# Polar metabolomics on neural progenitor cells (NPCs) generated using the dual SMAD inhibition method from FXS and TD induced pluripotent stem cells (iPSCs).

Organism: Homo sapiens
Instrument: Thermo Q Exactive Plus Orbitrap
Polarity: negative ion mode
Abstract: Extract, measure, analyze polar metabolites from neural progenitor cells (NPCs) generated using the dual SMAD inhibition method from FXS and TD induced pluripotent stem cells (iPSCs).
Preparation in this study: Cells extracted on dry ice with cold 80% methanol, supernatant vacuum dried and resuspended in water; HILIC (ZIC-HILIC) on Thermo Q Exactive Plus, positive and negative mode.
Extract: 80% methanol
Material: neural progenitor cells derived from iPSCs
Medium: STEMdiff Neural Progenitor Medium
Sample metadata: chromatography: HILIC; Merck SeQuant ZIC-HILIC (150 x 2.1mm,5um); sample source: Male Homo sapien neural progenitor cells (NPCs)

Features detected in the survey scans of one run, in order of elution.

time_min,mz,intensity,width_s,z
4.18,84.044,4.6e5,71,-
4.18,220.084,4.5e5,4,-
4.18,264.100,4.3e5,10,-
4.18,282.111,4.3e5,17,-
4.18,207.052,3.9e5,4,-
4.18,215.057,3.8e5,21,-
4.18,188.082,3.8e5,28,-
4.18,221.068,3.8e5,5,-
4.18,181.072,3.5e5,11,-
4.18,208.062,3.4e5,4,-
4.18,174.030,3.3e5,13,-
4.18,166.025,3.3e5,13,-
4.18,199.098,3.2e5,91,-
4.18,154.025,3.1e5,60,-
4.18,273.111,3.0e5,11,-
4.18,167.045,2.9e5,4,-
4.18,147.075,2.8e5,10,-
4.18,205.109,2.6e5,51,-
4.18,163.050,2.6e5,14,-
4.18,175.098,2.6e5,94,-
4.18,171.138,2.5e5,101,-
4.18,219.052,2.5e5,40,-
4.18,129.045,2.5e5,37,-
4.18,156.031,2.4e5,9,-
4.18,190.081,2.4e5,30,-
4.18,178.081,2.4e5,13,-
4.18,256.095,2.4e5,11,-
4.18,174.086,2.3e5,7,-
4.18,188.046,2.3e5,23,-
4.18,195.088,2.3e5,17,-
4.18,103.039,2.1e5,17,-
4.18,236.079,2.1e5,4,-
4.18,246.063,2.1e5,6,-
4.18,283.095,2.1e5,24,-
4.18,204.077,2.1e5,6,-
4.18,144.043,1.9e5,6,-
4.18,248.115,1.8e5,10,-
4.18,112.014,1.8e5,16,-
4.18,96.976,1.7e5,17,-
4.18,231.063,1.7e5,4,-
